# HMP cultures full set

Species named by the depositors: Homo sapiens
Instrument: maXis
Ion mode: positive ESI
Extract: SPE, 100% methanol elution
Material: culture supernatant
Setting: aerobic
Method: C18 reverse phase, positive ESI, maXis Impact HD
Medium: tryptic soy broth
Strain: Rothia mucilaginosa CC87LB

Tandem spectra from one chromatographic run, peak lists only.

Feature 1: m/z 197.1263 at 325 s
{"mz_values": [85.0198, 98.0530, 109.9868, 121.0288, 141.1362, 156.1704, 163.0188, 163.9806, 169.1343, 174.9766, 175.9695, 180.1020, 180.9965, 188.9115, 193.0373, 195.0142, 197.1272], "intensity_values": [3, 4, 5, 3, 3, 2, 2, 3, 10, 6, 3, 3, 2, 2, 3, 2, 100]}

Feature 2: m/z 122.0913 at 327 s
{"mz_values": [79.0467, 98.9798, 103.0469, 105.0639, 106.0653, 117.9940, 122.0927], "intensity_values": [13, 8, 15, 100, 10, 7, 23]}

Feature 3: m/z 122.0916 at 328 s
{"mz_values": [105.0417, 105.0636, 122.0934], "intensity_values": [8, 100, 46]}

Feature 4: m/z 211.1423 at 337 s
{"mz_values": [84.9525, 86.0887, 154.0641, 171.1094, 176.0412, 179.0176, 195.1304, 211.1407], "intensity_values": [15, 29, 4, 4, 5, 6, 7, 100]}

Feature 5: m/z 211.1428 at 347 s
{"mz_values": [86.0885, 98.0501, 138.1211, 139.1272, 151.9406, 154.0729, 164.0913, 183.1416, 187.1193, 211.1404], "intensity_values": [20, 13, 18, 10, 9, 22, 12, 15, 10, 100]}

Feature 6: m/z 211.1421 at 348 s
{"mz_values": [81.0272, 85.0925, 86.0885, 93.0669, 98.0537, 114.0921, 138.1244, 146.9873, 155.1495, 205.0311, 211.1408], "intensity_values": [4, 5, 13, 5, 24, 4, 11, 3, 5, 5, 100]}

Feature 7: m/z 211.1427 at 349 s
{"mz_values": [84.9540, 86.0875, 98.0526, 105.0261, 123.0478, 125.0659, 139.1260, 149.0604, 150.9578, 154.0685, 155.0656, 155.1486, 167.0210, 183.1466, 211.1400], "intensity_values": [5, 11, 17, 4, 5, 4, 2, 5, 5, 7, 6, 3, 5, 4, 100]}

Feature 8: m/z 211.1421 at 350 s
{"mz_values": [84.0746, 86.0899, 92.9742, 98.0531, 138.1217, 153.0010, 154.0692, 155.1521, 183.1426, 190.0044, 211.1413], "intensity_values": [3, 13, 2, 8, 8, 3, 6, 7, 7, 5, 100]}

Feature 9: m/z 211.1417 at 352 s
{"mz_values": [86.0900, 98.0541, 102.9613, 114.0834, 122.0188, 127.0823, 137.0534, 154.0640, 156.1475, 165.0205, 183.1271, 193.1340, 211.1432], "intensity_values": [20, 5, 8, 10, 8, 6, 8, 6, 8, 7, 7, 5, 100]}

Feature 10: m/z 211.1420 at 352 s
{"mz_values": [86.0895, 98.0567, 114.0837, 127.0809, 135.1130, 154.0706, 171.0778, 171.1079, 194.1139, 211.1429], "intensity_values": [20, 23, 3, 5, 5, 5, 7, 6, 4, 100]}

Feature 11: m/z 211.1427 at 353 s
{"mz_values": [86.0877, 98.0565, 183.1465, 211.1409], "intensity_values": [16, 17, 9, 100]}

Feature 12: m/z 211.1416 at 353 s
{"mz_values": [74.9514, 86.0951, 98.0552, 109.0761, 114.0853, 143.0986, 182.0176, 183.1472, 185.1265, 194.0117, 196.1246, 211.1419], "intensity_values": [4, 4, 5, 4, 5, 3, 6, 11, 5, 3, 6, 100]}

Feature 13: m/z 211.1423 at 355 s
{"mz_values": [86.0896, 96.0820, 98.0540, 99.0571, 114.0819, 133.9890, 138.1112, 143.9979, 154.0717, 155.1462, 164.0692, 172.0730, 182.0798, 194.1151, 211.1409], "intensity_values": [23, 6, 11, 10, 4, 7, 9, 10, 6, 5, 4, 6, 8, 5, 100]}

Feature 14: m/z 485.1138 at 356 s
{"mz_values": [157.0749, 216.9210, 225.0478, 227.0265, 228.8940, 244.9054, 267.8324, 272.9800, 299.0587, 304.9772, 307.0116, 320.8599, 359.2192, 359.2887, 360.9383, 369.2018, 413.9865, 418.8627, 433.5098, 445.0698, 453.0206, 485.1151], "intensity_values": [1, 1, 3, 1, 1, 1, 1, 1, 1, 1, 1, 1, 1, 1, 1, 1, 1, 1, 1, 1, 1, 100]}

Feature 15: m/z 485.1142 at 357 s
{"mz_values": [98.9797, 167.9792, 209.0056, 211.0036, 223.0580, 225.0553, 229.0177, 250.9171, 255.9912, 294.0466, 297.0827, 299.0587, 301.0580, 323.8772, 331.2205, 337.2120, 346.9671, 357.0817, 359.2667, 407.0102, 430.2843, 485.1144], "intensity_values": [1, 1, 1, 1, 1, 1, 1, 1, 1, 1, 1, 1, 1, 1, 1, 1, 1, 1, 1, 1, 1, 100]}

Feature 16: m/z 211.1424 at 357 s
{"mz_values": [86.0887, 98.0562, 113.0488, 137.0903, 138.1211, 149.0104, 154.0703, 166.1170, 172.9570, 183.1366, 211.1410], "intensity_values": [10, 14, 7, 6, 4, 6, 8, 4, 4, 4, 100]}

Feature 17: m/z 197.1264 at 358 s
{"mz_values": [83.9159, 84.9532, 98.0540, 155.0783, 169.1336, 174.9765, 179.0103, 197.1250], "intensity_values": [5, 8, 12, 5, 24, 11, 8, 100]}

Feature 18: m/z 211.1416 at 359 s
{"mz_values": [86.0941, 98.0543, 118.9402, 129.9332, 134.0114, 138.1237, 143.9913, 154.0679, 162.0115, 183.1450, 211.1437], "intensity_values": [12, 10, 4, 5, 4, 5, 5, 7, 8, 3, 100]}

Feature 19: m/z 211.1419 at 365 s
{"mz_values": [86.0903, 87.0938, 97.0576, 114.0845, 154.0702, 155.0745, 155.9706, 181.9847, 183.1500, 187.1154, 211.1413], "intensity_values": [13, 7, 9, 5, 13, 5, 4, 7, 4, 5, 100]}

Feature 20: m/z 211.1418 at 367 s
{"mz_values": [86.0941, 98.0493, 114.0873, 138.0887, 141.9738, 152.9220, 154.0695, 155.1501, 167.1228, 174.0429, 179.1226, 182.0879, 186.9516, 192.1010, 211.1442], "intensity_values": [15, 3, 15, 7, 10, 8, 20, 10, 7, 4, 8, 5, 11, 5, 100]}

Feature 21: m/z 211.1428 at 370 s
{"mz_values": [86.0898, 96.0774, 98.0491, 136.0960, 138.1220, 155.1515, 171.0896, 183.1449, 211.1410], "intensity_values": [38, 7, 7, 6, 8, 7, 3, 15, 100]}

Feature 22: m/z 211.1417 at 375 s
{"mz_values": [86.0880, 98.0530, 143.9950, 165.0511, 183.1469, 202.9988, 211.1437], "intensity_values": [11, 17, 9, 4, 6, 6, 100]}

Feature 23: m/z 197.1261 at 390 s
{"mz_values": [98.0533, 102.9377, 141.1363, 153.0650, 154.0665, 154.9651, 155.9573, 168.1374, 168.9834, 169.1307, 172.9786, 190.9485, 192.9921, 197.1263], "intensity_values": [16, 5, 6, 5, 3, 5, 3, 4, 4, 17, 4, 5, 2, 100]}

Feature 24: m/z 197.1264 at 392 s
{"mz_values": [98.0540, 102.9433, 115.9551, 137.0642, 153.0605, 153.1161, 165.0472, 169.1327, 173.9698, 194.9736, 197.1273], "intensity_values": [4, 4, 5, 6, 6, 5, 5, 17, 11, 7, 100]}

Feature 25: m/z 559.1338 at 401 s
{"mz_values": [167.0514, 172.9995, 223.0614, 224.0697, 225.0474, 231.0095, 235.1080, 242.0040, 266.0164, 281.0492, 283.0479, 298.0856, 308.8922, 324.8023, 356.9666, 357.0649, 373.1054, 421.1479, 439.1090, 553.5345, 557.3751, 559.1315], "intensity_values": [2, 2, 3, 4, 4, 2, 2, 3, 1, 2, 2, 2, 2, 2, 2, 3, 2, 2, 2, 2, 2, 100]}

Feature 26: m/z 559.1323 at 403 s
{"mz_values": [115.0166, 162.9038, 169.0574, 178.9587, 195.0674, 208.0332, 215.8727, 223.0614, 225.0495, 299.0507, 299.0740, 300.0618, 301.0477, 301.2085, 357.0663, 358.0766, 361.9842, 372.0891, 373.1047, 374.1009, 402.7411, 559.1317], "intensity_values": [1, 1, 1, 1, 1, 1, 1, 2, 3, 1, 1, 1, 2, 1, 2, 1, 1, 2, 3, 2, 1, 100]}

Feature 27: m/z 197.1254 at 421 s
{"mz_values": [100.0696, 124.1137, 154.9624, 169.1298, 173.0250, 179.1142, 192.9147, 197.1253], "intensity_values": [8, 6, 8, 13, 7, 4, 7, 100]}

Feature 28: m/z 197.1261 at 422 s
{"mz_values": [84.0395, 98.0553, 109.0713, 112.0876, 121.0287, 142.9974, 148.9661, 149.9555, 154.0782, 154.9265, 154.9610, 169.1266, 172.9858, 180.0987, 181.0992, 194.8968, 197.1245], "intensity_values": [9, 7, 7, 12, 7, 14, 9, 7, 13, 14, 9, 6, 10, 5, 7, 7, 100]}

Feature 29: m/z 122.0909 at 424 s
{"mz_values": [98.0023, 103.0463, 105.0626, 106.0707, 122.0882], "intensity_values": [9, 5, 100, 9, 49]}

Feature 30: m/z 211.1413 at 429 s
{"mz_values": [86.0897, 87.0835, 111.0881, 135.1135, 137.0640, 138.1192, 183.1452, 183.1749, 211.1427], "intensity_values": [24, 6, 9, 9, 7, 9, 11, 6, 100]}

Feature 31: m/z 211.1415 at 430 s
{"mz_values": [84.0739, 86.0928, 114.0818, 127.0841, 128.0839, 130.9375, 136.1233, 138.1240, 139.0202, 154.0672, 183.1393, 211.1408], "intensity_values": [5, 10, 3, 4, 5, 3, 4, 4, 4, 12, 3, 100]}

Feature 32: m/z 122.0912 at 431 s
{"mz_values": [89.9443, 105.0639], "intensity_values": [4, 100]}

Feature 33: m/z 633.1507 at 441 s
{"mz_values": [223.0591, 225.0389, 226.0380, 227.0416, 268.9984, 284.0321, 285.0095, 287.0024, 297.0779, 299.0724, 300.0524, 301.0559, 355.0689, 356.0717, 357.0690, 360.0279, 371.0977, 372.1027, 373.1039, 374.0950, 429.0840, 633.1487], "intensity_values": [3, 3, 2, 2, 2, 1, 1, 1, 1, 3, 1, 2, 1, 3, 2, 1, 4, 3, 3, 2, 2, 100]}

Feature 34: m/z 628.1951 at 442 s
{"mz_values": [209.0132, 223.0628, 224.0626, 225.0410, 226.0424, 227.0223, 266.9962, 268.9881, 281.0482, 283.0282, 285.0090, 297.0792, 299.0582, 300.0652, 301.0634, 355.0685, 356.0706, 359.0264, 371.1015, 372.1016, 373.1060, 429.0892], "intensity_values": [17, 44, 14, 53, 18, 16, 18, 14, 15, 18, 47, 32, 62, 12, 16, 51, 20, 17, 100, 25, 30, 15]}

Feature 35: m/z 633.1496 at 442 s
{"mz_values": [223.0619, 224.0495, 224.0695, 225.0449, 226.0463, 227.0396, 268.9752, 287.0014, 297.0765, 299.0767, 301.0607, 355.0770, 356.0680, 357.0636, 361.0287, 371.1060, 372.1043, 373.1012, 374.1011, 431.0810, 447.1277, 633.1495], "intensity_values": [2, 1, 1, 2, 2, 3, 1, 1, 1, 2, 2, 1, 1, 1, 1, 2, 2, 5, 1, 1, 1, 100]}

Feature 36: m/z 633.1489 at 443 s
{"mz_values": [125.0124, 184.8880, 192.0303, 207.0261, 223.0632, 225.0492, 225.0808, 227.0226, 241.0291, 283.0286, 285.0100, 300.0583, 301.0366, 355.0729, 356.0778, 359.0237, 360.0310, 360.0552, 373.0901, 575.4388, 628.2796, 633.1488], "intensity_values": [2, 3, 3, 3, 7, 3, 3, 2, 2, 2, 3, 6, 3, 6, 3, 3, 2, 2, 4, 3, 2, 100]}

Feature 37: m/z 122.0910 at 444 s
{"mz_values": [77.0306, 79.0462, 105.0647, 122.0902], "intensity_values": [12, 9, 100, 23]}

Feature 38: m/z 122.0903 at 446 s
{"mz_values": [79.0467, 95.0396, 105.0632, 106.0684], "intensity_values": [5, 11, 100, 14]}

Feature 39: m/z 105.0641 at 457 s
{"mz_values": [76.9228, 87.9973, 95.0413, 105.0619], "intensity_values": [11, 14, 4, 100]}

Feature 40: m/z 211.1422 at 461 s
{"mz_values": [81.0633, 86.0890, 94.0402, 152.9300, 170.1887, 183.1517, 211.1409], "intensity_values": [7, 43, 5, 6, 6, 12, 100]}

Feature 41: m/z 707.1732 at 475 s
{"mz_values": [223.0627, 225.0449, 227.0210, 227.0355, 281.0467, 285.0163, 287.0080, 297.0844, 299.0640, 300.0632, 301.0639, 355.0717, 356.0746, 357.0701, 359.0250, 371.0984, 372.0956, 373.1013, 374.0976, 431.0873, 447.1256, 707.1719], "intensity_values": [2, 4, 2, 2, 1, 2, 2, 1, 2, 2, 2, 1, 3, 2, 1, 3, 2, 5, 2, 3, 2, 100]}

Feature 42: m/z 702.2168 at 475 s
{"mz_values": [167.0546, 223.0619, 225.0421, 226.0409, 268.9767, 281.0516, 283.0290, 285.0100, 286.0104, 297.0801, 299.0637, 341.0243, 355.0692, 356.0709, 359.0293, 360.0314, 371.1015, 372.1041, 429.0839, 430.0850, 445.1212, 446.1263], "intensity_values": [16, 61, 61, 33, 25, 19, 14, 49, 17, 19, 62, 14, 70, 34, 26, 16, 100, 48, 27, 17, 43, 20]}

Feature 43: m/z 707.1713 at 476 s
{"mz_values": [149.0399, 167.0512, 223.0568, 224.0619, 225.0455, 227.0362, 284.8098, 286.0105, 297.0897, 299.0772, 300.0612, 301.0679, 355.0743, 358.0672, 359.0314, 361.0243, 371.0973, 372.1084, 373.1008, 431.0872, 447.1259, 707.1718], "intensity_values": [2, 2, 1, 2, 3, 2, 1, 1, 1, 2, 2, 2, 1, 1, 1, 2, 2, 2, 5, 2, 2, 100]}

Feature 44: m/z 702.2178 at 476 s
{"mz_values": [91.0499, 167.0529, 223.0642, 225.0424, 226.0382, 227.0236, 266.9986, 269.9826, 285.0108, 297.0882, 298.0822, 299.0643, 300.0623, 301.0569, 355.0717, 356.0776, 359.0315, 371.1022, 372.0967, 429.0919, 430.0868, 445.1153], "intensity_values": [19, 24, 71, 100, 29, 19, 19, 22, 32, 40, 24, 75, 32, 22, 48, 41, 44, 48, 21, 90, 26, 44]}

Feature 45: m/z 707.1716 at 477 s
{"mz_values": [92.0531, 185.0892, 185.8848, 209.0291, 225.0468, 226.0421, 300.0666, 301.0536, 307.0406, 372.1254, 373.1025, 374.1031, 392.7599, 430.0850, 431.0926, 446.0510, 446.1220, 447.1342, 495.8061, 557.7543, 625.7196, 707.1694], "intensity_values": [10, 4, 4, 4, 10, 11, 7, 4, 5, 5, 5, 4, 4, 4, 7, 5, 7, 7, 4, 4, 5, 100]}

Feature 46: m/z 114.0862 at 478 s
{"mz_values": [74.9310, 81.9884, 108.0133, 114.0862], "intensity_values": [5, 10, 11, 100]}

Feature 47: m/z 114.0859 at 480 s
{"mz_values": [74.9283, 79.0439, 80.9915, 99.0068, 100.1393, 110.9505, 114.0862], "intensity_values": [5, 7, 9, 12, 12, 6, 100]}

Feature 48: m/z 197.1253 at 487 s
{"mz_values": [98.0531, 141.1294, 154.0967, 158.0079, 169.1216, 170.1316, 197.1270], "intensity_values": [8, 6, 7, 12, 17, 5, 100]}

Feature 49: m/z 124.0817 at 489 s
{"mz_values": [83.0530, 107.0665, 108.0365, 112.0254, 114.0126, 124.0809], "intensity_values": [6, 9, 3, 6, 5, 100]}

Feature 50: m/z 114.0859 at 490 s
{"mz_values": [74.9306, 99.0049, 108.0047, 114.0859], "intensity_values": [6, 10, 9, 100]}

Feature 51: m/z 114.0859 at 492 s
{"mz_values": [96.0746, 99.0011, 114.0852], "intensity_values": [7, 8, 100]}

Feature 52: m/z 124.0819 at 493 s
{"mz_values": [82.0586, 83.0492, 105.0626, 106.0672, 107.0752, 124.0817], "intensity_values": [5, 6, 4, 7, 7, 100]}

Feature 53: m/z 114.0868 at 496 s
{"mz_values": [79.0468, 92.9463, 96.0723, 108.0064, 114.0864], "intensity_values": [21, 8, 5, 11, 100]}

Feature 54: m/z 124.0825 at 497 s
{"mz_values": [83.0438, 106.0698, 107.0565, 107.0703, 108.0369, 112.0362, 124.0803], "intensity_values": [10, 7, 5, 8, 4, 4, 100]}

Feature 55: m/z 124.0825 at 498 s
{"mz_values": [79.0419, 96.0789, 106.0700, 124.0832], "intensity_values": [4, 4, 4, 100]}

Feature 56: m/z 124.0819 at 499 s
{"mz_values": [79.0464, 82.0574, 83.0500, 105.0654, 108.0591, 119.9528, 124.0814], "intensity_values": [6, 3, 13, 6, 5, 4, 100]}

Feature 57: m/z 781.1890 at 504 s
{"mz_values": [100.9756, 167.0520, 225.0425, 281.0482, 285.0065, 285.0302, 298.0764, 299.0599, 300.0628, 301.0544, 355.0692, 356.0628, 357.0686, 359.0303, 371.1044, 372.1018, 373.0966, 374.1021, 430.0916, 446.1176, 447.1188, 781.1874], "intensity_values": [2, 3, 3, 2, 3, 3, 2, 11, 4, 2, 6, 3, 4, 2, 4, 7, 6, 2, 2, 4, 5, 100]}

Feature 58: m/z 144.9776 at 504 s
{"mz_values": [117.9527, 121.9602, 131.9581, 144.9771], "intensity_values": [4, 100, 5, 23]}

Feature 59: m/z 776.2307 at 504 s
{"mz_values": [167.0518, 207.0309, 223.0613, 225.0419, 266.9950, 283.0303, 285.0111, 297.0793, 299.0607, 300.0632, 301.0633, 355.0672, 356.0683, 359.0293, 371.0995, 372.1005, 373.0893, 374.0965, 429.0897, 445.1195, 446.1192, 503.1110], "intensity_values": [18, 15, 43, 89, 21, 19, 55, 25, 100, 24, 15, 53, 25, 42, 88, 37, 15, 15, 33, 48, 19, 17]}

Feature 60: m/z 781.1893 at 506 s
{"mz_values": [167.0537, 223.0602, 224.0619, 225.0504, 285.0156, 297.0837, 299.0635, 300.0634, 301.0662, 355.0710, 356.0762, 357.0672, 371.1041, 372.1040, 373.0995, 415.0248, 429.0867, 430.0923, 431.0932, 446.1100, 447.1149, 781.1907], "intensity_values": [3, 3, 3, 3, 4, 2, 7, 2, 3, 6, 2, 4, 8, 3, 6, 2, 3, 3, 3, 3, 4, 100]}

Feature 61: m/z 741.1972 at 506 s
{"mz_values": [149.0401, 167.0523, 225.0407, 239.0915, 241.0906, 281.0524, 299.0185, 299.0618, 300.0559, 344.9772, 355.0687, 356.0682, 357.0691, 359.0283, 360.0327, 415.0373, 416.0485, 429.0958, 430.0969, 431.0671, 503.1091, 504.1067], "intensity_values": [16, 22, 22, 13, 10, 20, 9, 100, 16, 19, 14, 10, 10, 36, 14, 17, 7, 13, 19, 7, 12, 7]}

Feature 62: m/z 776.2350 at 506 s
{"mz_values": [151.0187, 167.0558, 207.0271, 223.0637, 225.0431, 226.0403, 266.0199, 281.0486, 285.0115, 297.0854, 299.0606, 300.0599, 355.0730, 356.0628, 359.0367, 371.1040, 372.1140, 373.0943, 429.0891, 445.1229, 446.1222, 503.1043], "intensity_values": [17, 13, 14, 33, 40, 21, 15, 22, 33, 16, 100, 14, 44, 24, 15, 66, 29, 30, 31, 31, 21, 23]}

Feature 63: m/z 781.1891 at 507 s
{"mz_values": [99.0724, 184.8874, 190.9005, 192.9005, 199.9561, 223.0703, 268.9760, 273.9337, 286.0156, 301.0589, 302.0520, 318.9769, 357.0748, 360.0419, 361.0277, 376.3712, 384.7469, 424.7277, 466.0984, 469.3237, 758.9120, 781.1926], "intensity_values": [14, 10, 11, 17, 10, 11, 12, 12, 21, 11, 10, 10, 19, 15, 14, 12, 10, 10, 10, 11, 13, 100]}
